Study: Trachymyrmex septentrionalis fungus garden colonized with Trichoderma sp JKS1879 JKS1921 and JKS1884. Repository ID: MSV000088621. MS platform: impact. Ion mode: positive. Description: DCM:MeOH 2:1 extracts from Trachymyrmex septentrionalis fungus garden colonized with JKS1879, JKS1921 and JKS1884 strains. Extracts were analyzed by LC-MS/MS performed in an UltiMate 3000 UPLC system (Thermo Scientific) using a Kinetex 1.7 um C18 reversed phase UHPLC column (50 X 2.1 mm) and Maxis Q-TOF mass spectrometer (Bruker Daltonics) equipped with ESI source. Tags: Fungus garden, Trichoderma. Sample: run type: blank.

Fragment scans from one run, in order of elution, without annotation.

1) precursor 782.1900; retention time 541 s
- +++, over 25%: 782.1910
- ++, 5 to 25%: 357.0675; 355.0689; 356.0711; 299.0617; 301.0597; 358.0690; 361.0250; 359.0291; 223.0665; 300.0639; 373.0967; 285.0122; 167.0568
- +, up to 5%: 360.0284; 431.0877; 225.0504; 287.0074; 224.0654; 372.1011; 359.0625; 371.1014; 362.0286; 374.0997; 286.0101; 302.0606; 226.0439; 227.0388; 430.0909; 375.0760; 432.0892; 429.0877; 447.1177; 303.0567; 363.0263; 288.0063

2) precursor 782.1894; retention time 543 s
- +++, over 25%: 782.1888; 357.0672
- ++, 5 to 25%: 299.0618; 223.0653; 356.0723; 301.0598; 355.0719; 361.0247; 359.0266; 300.0614; 358.0660; 360.0274; 286.0088; 362.0251; 225.0503; 287.0063; 431.0867; 285.0079; 375.0793; 359.0616; 167.0560; 224.0652; 373.0962; 227.0422; 432.0900
- +, up to 5%: 168.0593; 302.0580; 429.0827; 305.0144; 372.1033; 374.0807; 430.0861; 304.0207; 169.0549; 288.0084; 297.0813

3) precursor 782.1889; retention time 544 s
- +++, over 25%: 782.1921; 360.0323; 355.0682; 358.0722
- ++, 5 to 25%: 299.0591; 361.0284; 301.0569; 357.0678; 359.0314; 300.0662; 224.0665; 356.0662; 287.0117; 225.0493; 375.0827; 223.0655; 169.0558; 362.0225; 371.0990; 431.0956; 226.0466; 285.0170; 305.0212; 302.0574; 432.0861; 374.0955; 373.0888; 167.0587; 288.0062; 376.0833; 429.0847; 372.0977
- +, up to 5%: 297.0840; 303.0302; 433.0924; 111.1206

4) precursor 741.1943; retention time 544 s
- +++, over 25%: 299.0621; 359.0291; 167.0574; 239.0940; 300.0598
- ++, 5 to 25%: 225.0433; 240.0954; 344.9803; 301.0636; 149.0467; 223.0645; 360.0271; 417.0276; 281.0491; 285.0165; 227.0285; 303.0231; 147.0671; 355.0676; 356.0699; 345.9808; 415.0378; 168.0564; 150.0513; 430.0862; 504.1172; 302.0513; 346.9755; 226.0405; 295.1078; 739.4938; 191.1501; 222.1391; 363.9973; 304.0240
- +, up to 5%: 503.1143

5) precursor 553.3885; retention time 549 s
- +++, over 25%: 550.6248; 551.6298; 296.3290; 356.3876
- ++, 5 to 25%: 313.1812; 553.3844; 282.2804; 296.2568; 282.3170; 272.2916; 299.0596; 302.2452; 95.0949; 135.1224; 126.0980; 551.5219; 286.2965; 365.1681
- +, up to 5%: 122.0990; 278.2481; 284.3068; 534.6046; 244.2297; 356.3026; 182.1819; 239.0637; 109.1059; 314.3438; 551.3405; 107.0866; 285.0141; 349.1606; 223.0596; 149.0053; 129.1320; 299.3070

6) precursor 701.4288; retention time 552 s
- +++, over 25%: 701.4359; 299.0653
- ++, 5 to 25%: 285.0093; 223.0642; 357.0685; 355.0749; 529.3951; 533.4865; 286.0143; 356.0692
- +, up to 5%: 139.0798; 281.1192; 291.2294; 195.0899; 279.1050; 625.3858; 239.1891; 187.0706; 137.0643; 233.1497; 193.0864; 312.2118; 179.1759; 279.1555; 199.0902; 302.0682; 698.4852; 642.5211; 698.6756; 235.1312; 683.5891; 209.1134; 211.0289; 345.1628; 684.9889; 513.2778

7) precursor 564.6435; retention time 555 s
- +++, over 25%: 564.6422
- +, up to 5%: 310.3091; 282.2817; 267.2671; 284.3319; 562.6238; 312.3608; 311.3162; 256.3014; 281.2942; 283.2777; 309.3297; 340.3918

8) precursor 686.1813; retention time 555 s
- +++, over 25%: 299.0615; 223.0643; 355.0688; 225.0451; 356.0721; 285.0092
- ++, 5 to 25%: 359.0285; 224.0683; 300.0624; 357.0660; 301.0602; 429.0898; 371.1005; 373.0844; 226.0479; 297.0859; 281.0507; 303.0211; 227.0376; 167.0558; 360.0306; 286.0062; 287.0062
- +, up to 5%: 283.0350; 430.0844

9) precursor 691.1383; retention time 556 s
- +++, over 25%: 691.1375
- ++, 5 to 25%: 357.0714; 225.0570; 301.0628; 355.0660; 223.0657; 299.0595; 300.0656; 356.0673; 224.0619; 226.0483; 358.0704; 302.0596; 167.0587; 227.0435; 228.0429; 689.5044; 359.0255; 361.0486
- +, up to 5%: 281.0561; 298.0834; 376.0828; 283.0497; 285.0066; 286.0082; 405.2321; 361.0236; 431.0882; 372.1017; 387.1848; 450.0930; 195.1039; 190.9087; 239.0857; 386.1314; 689.5518

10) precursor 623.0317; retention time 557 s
- +++, over 25%: 540.0054; 623.0330; 477.9885; 558.0158; 393.9689; 475.9914
- ++, 5 to 25%: 455.9861; 413.9755; 541.0067; 331.9537; 415.9717; 351.9592; 289.9445; 457.9816; 620.7020; 478.9837; 287.9485; 329.9584
- +, up to 5%: 333.9484; 291.9412; 395.9646; 125.9964; 290.9279; 311.9489; 353.9545; 245.9355; 373.9647; 352.9455

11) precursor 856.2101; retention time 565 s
- +++, over 25%: 856.2087; 357.0670; 355.0699; 356.0698; 299.0625
- ++, 5 to 25%: 359.0296; 361.0294; 358.0661; 301.0578; 373.0941; 223.0651; 300.0656; 360.0288; 287.0097; 285.0106; 371.1012; 359.0610; 372.0986; 431.0848; 167.0572; 224.0671; 375.0820; 225.0526; 374.0984; 430.0905; 432.0862; 239.0997; 429.0913; 302.0589
- +, up to 5%: 303.0216; 286.0118; 447.1154; 227.0449; 362.0268; 433.0858; 376.0837

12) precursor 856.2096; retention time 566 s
- +++, over 25%: 856.2068; 357.0674; 355.0696
- ++, 5 to 25%: 356.0706; 299.0612; 361.0268; 301.0605; 359.0294; 358.0677; 223.0647; 373.0948; 300.0627; 285.0105; 360.0275; 431.0833; 371.0975; 225.0458; 362.0245; 287.0086; 167.0588; 286.0094; 375.0811; 224.0664; 374.0949; 372.0997
- +, up to 5%: 430.0885; 429.0874; 302.0595; 432.0856; 297.0828; 447.1142; 303.0226; 226.0452; 168.0603; 227.0409; 169.0569

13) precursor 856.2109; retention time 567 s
- +++, over 25%: 856.2083; 357.0679; 355.0717; 356.0703; 301.0607; 299.0632; 361.0240
- ++, 5 to 25%: 359.0259; 300.0645; 360.0266; 223.0657; 358.0719; 285.0079; 359.0678; 373.0905; 167.0572; 431.0879; 286.0089; 430.0883; 225.0499; 374.0828; 371.1009; 287.0094; 302.0638; 432.0810; 224.0646; 239.0975; 297.0818; 375.0819; 362.0287; 303.0195; 372.1028; 168.0581
- +, up to 5%: 281.0519; 429.0909; 445.1259

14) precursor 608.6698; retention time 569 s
- +++, over 25%: 608.6678; 606.6514; 296.3324; 352.3904; 283.2658; 353.3949
- ++, 5 to 25%: 282.2836; 297.3267; 267.2672; 324.2933; 590.6511; 591.6425; 340.3871; 356.3863; 311.2929; 605.4199; 605.4801; 325.2645; 308.3009; 310.3073; 209.1105; 328.3571; 139.0830; 279.1087; 253.2001; 279.2349; 295.3275; 310.3515; 297.1747; 327.3565; 171.0098; 167.1089; 280.2620; 308.2726; 162.0553; 341.3542

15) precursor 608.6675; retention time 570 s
- +++, over 25%: 608.6682; 606.6550; 296.3295; 310.3115; 352.3909; 606.7017
- ++, 5 to 25%: 283.2592; 324.2919; 590.6683; 282.2777; 311.3145; 282.3236; 309.3235; 353.3894; 328.3556; 592.6319; 308.3002; 341.3214; 325.3092; 133.0789; 591.6592; 287.2755; 323.3073; 295.1572; 300.3198; 606.3869; 323.3363; 187.1496; 307.3075; 244.0960; 284.2697; 204.1469; 323.2609; 335.1559; 107.0986; 270.2796

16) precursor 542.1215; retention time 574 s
- +++, over 25%: 542.1219
- ++, 5 to 25%: 301.0570; 302.0557; 299.0609; 300.0611
- +, up to 5%: 300.3271; 303.0569; 239.0956; 167.0570; 168.0626; 241.0916; 346.9729; 169.0541; 170.0558; 301.3324; 539.6204; 538.6213; 225.0435; 347.9680; 240.1016; 226.0481; 362.0164; 283.0468; 311.3086; 302.3373; 417.0427; 257.2603; 347.3675; 418.0376; 282.0482; 227.0492

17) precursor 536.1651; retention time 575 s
- +++, over 25%: 299.0616; 167.0579; 300.0619
- ++, 5 to 25%: 344.9775; 301.0599; 239.0947; 281.0528; 225.0426; 415.0372; 282.2773; 149.0496; 359.0262; 345.9767; 223.0639; 168.0596; 300.3266; 416.0393; 346.9734
- +, up to 5%: 283.0311; 284.3289; 360.0253

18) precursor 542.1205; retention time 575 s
- +++, over 25%: 542.1202
- ++, 5 to 25%: 539.6232; 301.3368; 302.0600; 348.9760; 301.0606; 300.0598; 227.0454; 300.3248
- +, up to 5%: 299.0633; 195.1136; 167.0588; 169.0548; 360.0272; 303.0539; 304.0643; 225.0599; 226.0535; 285.0350; 281.0483; 418.0408; 303.0851; 150.0574; 284.3114; 124.0898; 168.0633; 223.0681; 197.0448; 256.2231; 115.0822; 177.0887; 362.0224; 376.2970; 227.0896; 217.1887; 515.2130

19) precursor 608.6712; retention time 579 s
- +++, over 25%: 608.6664; 310.3109; 324.2943; 606.6736; 296.3342
- ++, 5 to 25%: 352.4021; 590.6526; 283.2640; 327.3363; 311.3148; 591.6614; 282.2747; 324.3300; 328.3537; 267.2756; 311.2904; 280.2572; 285.0042; 309.3290; 283.2397; 323.2877; 97.0991; 323.3333; 297.3355; 207.1323; 352.2146; 326.2977; 605.6334; 606.5717; 265.1113; 123.1196; 448.9796; 354.3816; 109.1092; 342.3648; 563.5479

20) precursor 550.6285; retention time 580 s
- +++, over 25%: 550.6255
- ++, 5 to 25%: 356.3908; 296.3290; 272.3046; 357.3825
- +, up to 5%: 548.5875; 282.2835; 338.3680; 312.2911; 268.2994; 123.0429; 340.4017; 179.9944; 186.1922; 296.2462; 299.3441; 254.2566; 174.9834; 180.0814; 341.1152; 361.1625; 457.4392; 237.0819; 535.6061; 254.3093; 186.0862; 222.9762; 327.0916

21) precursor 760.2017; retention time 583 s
- +++, over 25%: 299.0615; 355.0699; 223.0650; 225.0447; 356.0683; 300.0618; 371.0966; 359.0286
- ++, 5 to 25%: 357.0671; 429.0839; 373.0868; 285.0077; 297.0861; 224.0643; 303.0167; 281.0505; 301.0589; 372.0979; 374.0835; 341.0177; 361.0334; 430.0925; 266.9988; 267.9968; 283.0263; 227.0437; 167.0588; 431.0719
- +, up to 5%: 286.0083; 227.0265; 360.0256; 226.0499; 298.0806

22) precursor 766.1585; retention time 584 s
- +++, over 25%: 766.1570
- ++, 5 to 25%: 299.0614; 301.0581; 357.0677; 223.0632; 224.0633; 355.0727; 358.0699; 356.0703; 300.0606; 227.0411; 287.0082; 359.0352; 361.0234; 225.0583; 225.0436; 285.0112; 302.0605
- +, up to 5%: 376.0863; 226.0613; 305.0238; 286.0067; 374.0894; 360.0309; 371.0872; 298.0815; 375.0808; 373.0928; 431.0893; 167.0642; 303.0321; 362.0269; 297.0844; 304.0244; 364.0234; 303.0665

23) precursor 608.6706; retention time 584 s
- +++, over 25%: 608.6646; 606.6611; 352.3906; 296.3317
- ++, 5 to 25%: 310.3085; 283.2647; 324.3624; 590.6697; 267.2697; 255.2379; 282.3128; 323.3275; 338.3877; 117.0747; 357.3858; 297.3379; 605.5391; 606.4370; 324.3053; 606.5547; 190.0440; 276.2621; 300.3222; 308.2892; 194.0917; 246.1209; 323.2970
- +, up to 5%: 605.6729; 115.0804; 209.0762; 569.3672; 353.4083; 281.2896; 333.2010; 356.3652; 566.5706

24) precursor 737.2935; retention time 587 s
- +++, over 25%: 569.3796; 570.3825
- ++, 5 to 25%: 457.2571; 571.3840; 458.2618
- +, up to 5%: 239.0945; 569.3023; 459.2591

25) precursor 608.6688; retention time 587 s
- +++, over 25%: 569.3810; 608.6637; 606.6611
- ++, 5 to 25%: 296.3278; 283.2594; 352.3907; 310.3066; 324.2945; 457.2529; 570.3936; 298.3120; 311.3084; 590.6557; 267.2715; 345.1258; 326.3095; 297.3480; 591.6826; 308.2941; 338.3911; 147.1270
- +, up to 5%: 295.1635; 298.3419; 323.3286; 282.2814; 306.1104; 346.1353; 284.9349; 192.1834; 585.5292; 275.0572; 163.1436; 267.2075

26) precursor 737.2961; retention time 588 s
- +++, over 25%: 569.3738; 570.3813
- ++, 5 to 25%: 457.2440; 735.5168; 311.2941; 567.7144; 280.2040; 339.1791; 571.3866; 131.1682; 234.0832; 247.2380; 611.9601; 678.5945; 733.5560; 109.1047; 288.9617; 378.1917; 226.0351
- +, up to 5%: 249.1434; 306.3298; 253.1060; 299.0739; 415.0353; 607.3712; 466.4279; 569.2976; 155.0421; 564.5045

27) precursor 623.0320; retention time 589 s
- +++, over 25%: 623.0314; 540.0055; 477.9890; 558.0158; 393.9693
- ++, 5 to 25%: 455.9851; 475.9946; 415.9712; 331.9528; 351.9597; 413.9784; 541.0085; 289.9423; 620.6971; 457.9854; 291.9431; 395.9645; 559.0206
- +, up to 5%: 478.9904; 416.9572; 333.9534; 353.9549; 287.9436; 391.9773; 290.9240; 311.9521; 247.9345; 394.9695

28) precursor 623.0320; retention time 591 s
- +++, over 25%: 540.0050; 623.0320; 477.9898; 558.0158; 455.9851; 393.9675; 475.9938
- ++, 5 to 25%: 620.7059; 415.9720; 331.9554; 413.9741; 457.9879; 541.0111; 351.9602; 329.9551; 290.9253; 309.9520; 287.9475; 373.9691; 269.9368
- +, up to 5%: 478.9931; 416.9541; 300.3236; 411.9760; 353.9510; 395.9667; 289.9415; 291.9391; 245.9350

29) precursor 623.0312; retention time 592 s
- +++, over 25%: 623.0316; 540.0074; 477.9907; 558.0176
- ++, 5 to 25%: 455.9868; 475.9941; 393.9667; 620.7047; 331.9520; 413.9756; 415.9779; 541.0083; 351.9636; 289.9402; 457.9826; 204.9778; 329.9611; 125.9955; 290.9305; 267.9406; 287.9493
- +, up to 5%: 353.9576; 373.9635; 311.9481; 333.9528; 245.9385; 274.9341; 354.9458; 269.9388; 395.9701; 349.9605; 291.9380; 248.9830; 300.3252; 168.0085; 394.9702

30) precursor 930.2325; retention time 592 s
- +++, over 25%: 930.2294; 356.0696; 355.0687; 357.0681; 299.0627; 359.0286
- ++, 5 to 25%: 361.0241; 371.0998; 373.0968; 358.0663; 431.0863; 360.0289; 372.1013; 300.0630; 301.0612; 223.0646; 430.0893; 285.0097; 432.0899; 359.0622; 375.0827; 429.0868; 224.0654; 374.0997; 225.0450; 362.0247; 167.0592; 286.0114; 446.1208; 447.1122; 287.0063
- +, up to 5%: 226.0451; 297.0870; 433.0909; 303.0189; 239.0954

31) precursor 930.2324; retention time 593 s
- +++, over 25%: 930.2291; 355.0693; 357.0688; 356.0690; 359.0285
- ++, 5 to 25%: 299.0628; 361.0258; 373.0937; 360.0283; 431.0881; 358.0682; 300.0636; 301.0597; 371.1013; 223.0664; 285.0105; 372.0990; 430.0876; 167.0581; 225.0491; 429.0884; 287.0087; 362.0270; 432.0874; 286.0096; 224.0657; 374.0966
- +, up to 5%: 302.0576; 297.0797; 447.1179; 375.0818; 433.0842; 227.0434; 239.0957; 303.0188; 226.0488

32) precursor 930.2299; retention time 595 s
- +++, over 25%: 930.2325; 355.0687; 357.0640; 356.0677; 299.0626; 361.0279; 359.0293; 373.0960
- ++, 5 to 25%: 300.0627; 431.0826; 360.0263; 301.0584; 362.0220; 285.0106; 358.0707; 375.0748; 372.0963; 371.1073; 286.0085; 167.0578; 223.0655; 287.0024; 281.0521; 432.0919; 225.0636; 429.0864; 225.0457; 224.0681; 430.0903; 374.0865; 305.0177; 168.0605; 303.0180; 446.1244; 376.0938; 359.0798

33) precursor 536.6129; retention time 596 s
- +++, over 25%: 536.6116
- ++, 5 to 25%: 300.3268; 282.2776
- +, up to 5%: 284.3306; 301.3287; 357.1981; 336.8018; 283.2830; 284.2903; 285.3272; 426.8045; 326.8302; 381.8001; 281.2939; 371.2148; 299.3060; 338.3777; 235.1602

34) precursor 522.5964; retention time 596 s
- +++, over 25%: 522.5952
- ++, 5 to 25%: 298.3425; 270.3187
- +, up to 5%: 328.3587; 268.2602; 520.5776; 345.9785; 335.1376; 110.1115; 183.1079; 330.8492; 519.4110; 124.0908; 289.1392; 151.1195; 265.1126; 213.0545; 272.1284; 355.1541; 233.0464; 293.2227; 189.0168; 299.0962; 307.2958; 231.0664; 301.0621; 282.3150; 128.0783; 231.1023; 346.0126

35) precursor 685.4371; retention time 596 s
- +++, over 25%: 685.4322
- ++, 5 to 25%: 97.1102; 359.0217; 683.5613; 109.1008; 682.6075; 311.2827; 282.0638; 148.0937; 512.2253; 645.5272; 111.0821; 223.0624; 683.4338; 189.0659; 162.0097; 384.1549; 293.2569; 474.9603; 665.0067
- +, up to 5%: 138.0638; 352.1856; 640.9574; 196.1810; 541.4336; 163.0779; 227.0292; 643.4089; 261.7874

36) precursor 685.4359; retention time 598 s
- +++, over 25%: 685.4334
- ++, 5 to 25%: 553.3417; 179.0787; 613.5451; 195.1054; 683.5646; 367.3369; 248.0239; 284.2578; 169.0488; 179.1775; 283.2616; 333.2017; 311.0844; 357.1418
- +, up to 5%: 133.0919; 221.0512; 448.2189; 285.0149; 681.4665; 612.3049

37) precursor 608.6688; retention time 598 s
- +++, over 25%: 608.6677; 296.3296; 352.3916; 606.6800; 283.2660
- ++, 5 to 25%: 267.2655; 310.3078; 311.2971; 255.2357; 284.3410; 590.6627; 282.2769; 299.3074; 591.6663; 203.0235; 324.2934; 293.1665; 300.0608; 328.3538; 340.3653; 282.3221; 324.3400; 213.0438; 270.3407; 106.0910; 268.2669; 285.0128; 382.0520; 539.4002; 246.9491; 355.0705; 241.0914; 313.2581; 439.2461; 547.5533; 253.0977

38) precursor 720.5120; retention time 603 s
- +++, over 25%: 619.3882; 563.3235; 675.4505; 620.3841; 507.2630
- ++, 5 to 25%: 676.4547; 495.2557; 551.3205; 717.4481; 677.4449; 564.3171; 607.3906; 508.2613; 677.4918; 565.3320; 323.2858; 307.1891; 717.6386; 227.0921; 333.1126; 334.9070; 663.4396; 328.3260; 132.9946; 544.4949; 716.6816; 181.1657; 495.3509; 700.6919; 608.4023; 111.1232

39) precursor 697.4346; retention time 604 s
- +++, over 25%: 697.4361
- ++, 5 to 25%: 311.2968
- +, up to 5%: 298.2335; 329.1819; 219.2031; 596.6270; 695.4381; 509.2610; 120.0045; 221.1124; 336.9576; 123.0088; 123.1171; 601.9724; 138.9556; 193.0820; 432.1283; 655.4291

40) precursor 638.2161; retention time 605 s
- +++, over 25%: 283.2632; 311.2960; 356.3882
- ++, 5 to 25%: 634.6722; 312.3051; 357.3954; 284.2634; 124.0938; 309.2742; 356.3514; 636.6212; 327.3394; 125.0260; 281.2466; 424.1044; 278.1089; 285.0225; 125.1018; 636.4036; 635.1249; 445.1868; 167.0583; 266.1917; 257.2463; 297.2852; 590.6501; 635.7060; 391.9747; 267.0602; 501.3720; 223.1285; 247.0296; 503.3796; 371.0926; 636.7115; 636.5742
